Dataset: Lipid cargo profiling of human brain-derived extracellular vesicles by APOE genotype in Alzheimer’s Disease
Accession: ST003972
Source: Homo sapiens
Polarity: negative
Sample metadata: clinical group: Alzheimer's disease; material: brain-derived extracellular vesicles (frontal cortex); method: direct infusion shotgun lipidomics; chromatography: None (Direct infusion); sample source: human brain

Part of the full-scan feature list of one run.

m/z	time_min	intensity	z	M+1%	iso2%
580.326	3.46	1.7e5	-	-	-
601.500	3.46	1.6e5	-	-	-
849.663	3.46	1.5e5	-	-	-
708.439	3.46	1.5e5	-	-	-
659.552	3.46	1.5e5	-	-	-
742.942	3.46	1.4e5	-	-	-
835.628	3.46	1.4e5	-	-	-
770.954	3.46	1.4e5	-	-	-
825.580	3.46	1.4e5	-	-	-
564.331	3.46	1.4e5	1	36	-
859.665	3.46	1.4e5	-	-	-
942.811	3.46	1.4e5	1	52	-
792.556	3.46	1.4e5	-	-	-
940.832	3.46	1.3e5	-	-	-
604.517	3.46	1.3e5	-	-	-
878.606	3.51	3.0e5	-	-	-
888.671	3.51	2.9e5	1	53	-
796.563	3.51	2.7e5	-	-	-
874.656	3.51	2.3e5	-	-	-
699.498	3.51	2.1e5	-	-	-
941.808	3.51	2.1e5	-	-	-
602.520	3.51	1.7e5	-	-	-
728.562	3.51	1.7e5	1	42	-
846.661	3.51	1.6e5	-	-	-
762.522	3.51	1.5e5	1	30	-
793.537	3.51	1.5e5	-	-	-
658.240	3.51	1.4e5	-	-	-
862.638	3.52	1.4e5	-	-	-
796.546	3.53	2.2e6	-	-	-
836.541	3.53	1.2e6	-	-	-
890.640	3.53	1.1e6	-	-	-
750.546	3.53	4.6e5	-	-	-
742.541	3.53	2.9e5	-	-	-
778.578	3.53	2.4e5	-	-	-
846.642	3.53	2.0e5	-	-	-
888.568	3.53	1.8e5	-	-	-
767.545	3.60	1.9e5	-	-	-
764.558	3.60	1.3e5	-	-	-
692.944	3.64	2.3e5	-	-	-
659.948	3.64	1.4e5	-	-	-
742.942	3.64	1.4e5	-	-	-
891.646	3.66	4.1e5	-	-	-
796.562	3.66	2.9e5	-	-	-
886.847	3.67	2.0e6	-	-	-
920.849	3.67	9.9e5	-	-	-
892.620	3.67	6.4e5	-	-	-
810.530	3.67	4.9e5	-	-	-
820.855	3.67	4.0e5	1	21	-
849.644	3.67	3.7e5	1	23	21
808.551	3.67	3.7e5	-	-	-
629.493	3.67	3.5e5	-	-	-
974.834	3.67	2.7e5	-	-	-
883.536	3.67	2.7e5	-	-	-
936.941	3.67	2.6e5	-	-	-
834.624	3.67	2.3e5	-	-	-
921.656	3.67	2.3e5	-	-	-
861.552	3.67	2.2e5	-	-	-
919.639	3.67	2.0e5	-	-	-
813.550	3.67	2.0e5	-	-	-
931.521	3.67	1.9e5	-	-	-
847.554	3.67	1.9e5	-	-	-
852.577	3.67	1.9e5	1	67	-
558.334	3.67	1.7e5	-	-	-
693.472	3.67	1.7e5	1	44	-
866.593	3.67	1.6e5	-	-	-
926.935	3.67	1.6e5	-	-	-
842.593	3.67	1.4e5	-	-	-
754.540	3.67	1.4e5	1	41	-
775.534	3.67	1.4e5	-	-	-
791.559	3.67	1.4e5	-	-	-
909.552	3.67	1.4e5	-	-	-
826.942	3.67	1.4e5	-	-	-
822.530	3.67	1.4e5	-	-	-
914.641	3.67	1.3e5	-	-	-
892.932	3.67	1.3e5	-	-	-
721.504	3.67	1.3e5	-	-	-
884.539	3.76	1.6e5	-	-	-
802.524	3.77	1.8e5	-	-	-
933.537	3.77	1.6e5	-	-	-
863.641	3.77	1.4e5	-	-	-
909.552	3.77	1.4e5	1	48	-
892.535	3.77	1.4e5	1	43	-
619.417	3.77	1.3e5	-	-	-
793.537	3.77	1.3e5	-	-	-
659.948	3.80	1.4e5	-	-	-
726.503	3.86	1.5e5	-	-	-
774.530	3.87	2.6e5	-	-	-
840.577	3.87	2.1e5	-	-	-
640.348	3.87	1.5e5	-	-	-
816.578	3.90	5.7e5	-	-	-
812.547	3.90	4.1e5	-	-	-
837.551	3.90	3.2e5	-	-	-
699.498	3.90	2.1e5	1	53	-
886.609	3.90	1.9e5	1	53	-
748.524	3.90	1.8e5	-	-	-
797.567	3.90	1.6e5	-	-	-
845.649	3.91	3.6e5	-	-	-
672.272	3.91	2.6e5	-	-	-
933.655	3.91	2.5e5	-	-	-
834.624	3.91	2.4e5	-	-	-
832.552	3.91	2.4e5	-	-	-
861.552	3.91	2.2e5	-	-	-
744.557	3.91	2.1e5	-	-	-
818.533	3.91	1.8e5	-	-	-
716.525	3.91	1.8e5	-	-	-
973.840	3.91	1.7e5	-	-	-
759.539	3.91	1.7e5	-	-	-
659.551	3.91	1.6e5	1	36	-
905.660	3.91	1.6e5	-	-	-
786.568	3.91	1.6e5	-	-	-
767.544	3.91	1.6e5	-	-	-
862.638	3.91	1.5e5	-	-	-
768.516	3.91	1.4e5	-	-	-
837.584	3.91	1.3e5	-	-	-
